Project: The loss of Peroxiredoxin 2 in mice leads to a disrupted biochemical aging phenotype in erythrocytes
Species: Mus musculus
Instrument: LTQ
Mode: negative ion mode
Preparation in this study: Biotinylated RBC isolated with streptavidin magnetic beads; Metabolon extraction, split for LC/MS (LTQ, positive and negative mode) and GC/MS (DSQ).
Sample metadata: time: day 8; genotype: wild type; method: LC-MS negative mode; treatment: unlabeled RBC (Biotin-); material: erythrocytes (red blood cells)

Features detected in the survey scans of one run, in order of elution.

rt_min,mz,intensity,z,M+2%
5.97,855.6,1.4e4,-,-
5.97,395.5,1.3e4,-,-
5.97,863.3,1.1e4,-,-
5.97,300.7,8.9e3,-,-
5.97,460.5,6.8e3,-,-
5.97,366.5,6.2e3,-,-
5.97,296.3,5.7e3,-,-
5.97,421.1,5.5e3,-,-
5.97,438.5,4.9e3,-,-
5.97,904.9,4.5e3,-,-
5.97,357.6,4.5e3,-,-
5.97,218.2,4.3e3,-,-
5.97,386.2,4.2e3,-,-
5.97,726.5,4.0e3,-,-
5.97,597.9,3.6e3,-,-
5.97,768.3,3.0e3,-,-
5.97,894.1,2.7e3,-,-
5.97,750.5,1.2e4,-,-
5.97,807.5,1.2e4,-,-
5.97,666.7,9.3e3,-,-
5.97,418.5,9.2e3,-,-
5.97,664.8,8.9e3,-,-
5.97,680.5,6.3e3,-,-
5.97,369.4,6.2e3,-,-
5.97,690.7,6.1e3,-,-
5.97,247.2,4.9e3,-,-
5.97,688.9,4.5e3,-,-
5.97,437.4,4.5e3,-,-
5.97,715.7,4.5e3,-,-
5.97,427.5,4.5e3,-,-
5.97,287.4,4.2e3,-,-
5.97,685.0,3.6e3,-,-
5.97,491.3,3.0e3,-,-
5.98,596.0,1.6e4,-,-
5.98,848.2,1.4e4,1,-
5.98,400.3,1.3e4,-,-
5.98,808.2,1.2e4,-,-
5.98,582.1,9.8e3,-,-
5.98,506.4,9.4e3,-,-
5.98,342.9,7.7e3,-,-
5.98,793.8,7.4e3,-,-
5.98,804.6,5.6e3,-,-
5.98,414.2,5.0e3,-,-
5.98,774.5,5.0e3,-,-
5.98,843.4,4.7e3,-,-
5.98,390.4,4.0e3,-,-
5.98,336.4,3.9e3,-,-
5.98,350.4,3.0e3,-,-
5.99,635.5,8.4e3,-,-
5.99,267.3,7.8e3,-,-
5.99,354.4,6.9e3,-,-
5.99,667.5,6.9e3,1,-
5.99,358.8,6.1e3,-,-
5.99,803.2,4.8e3,-,-
5.99,375.5,4.0e3,-,-
5.99,304.3,4.0e3,-,-
5.99,592.4,2.9e3,-,-
5.99,433.5,2.7e3,-,-
5.99,400.6,1.4e4,-,-
5.99,398.5,1.3e4,-,-
5.99,397.5,1.2e4,-,-
5.99,595.5,7.3e3,-,-
5.99,505.4,5.7e3,-,-
5.99,818.4,5.5e3,-,-
5.99,637.5,4.2e3,-,-
5.99,495.2,3.0e3,-,-
6.00,882.2,8.2e3,-,-
6.00,230.1,7.7e3,-,-
6.00,371.4,6.8e3,-,-
6.00,246.2,4.8e3,-,-
6.00,692.5,4.8e3,-,-
6.00,525.6,4.2e3,-,-
6.00,840.4,4.1e3,-,-
6.00,324.2,3.7e3,-,-
6.00,675.7,3.4e3,-,-
6.00,436.3,2.3e3,-,-
6.01,540.4,9.6e3,-,-
6.01,410.6,8.4e3,-,-
6.01,402.0,5.7e3,-,-
6.01,771.8,5.2e3,-,-
6.01,584.0,4.6e3,-,-
6.01,868.2,4.3e3,-,-
6.01,539.5,3.4e3,-,-
6.01,378.7,2.8e3,-,-
6.01,686.1,2.5e3,-,-
6.02,201.2,1.3e4,-,-
6.02,314.3,1.2e4,-,-
6.02,485.8,1.1e4,-,-
6.02,448.5,8.5e3,-,-
6.02,441.6,5.7e3,-,-
6.02,310.4,5.5e3,-,-
6.02,696.2,5.5e3,-,-
6.02,305.4,5.1e3,-,-
6.02,426.5,3.8e3,-,-
6.02,226.2,7.8e3,-,-
6.02,651.7,7.7e3,-,-
6.02,694.0,7.6e3,-,-
6.02,512.5,7.4e3,-,-
6.02,499.5,7.2e3,-,-
6.02,554.6,6.3e3,-,-
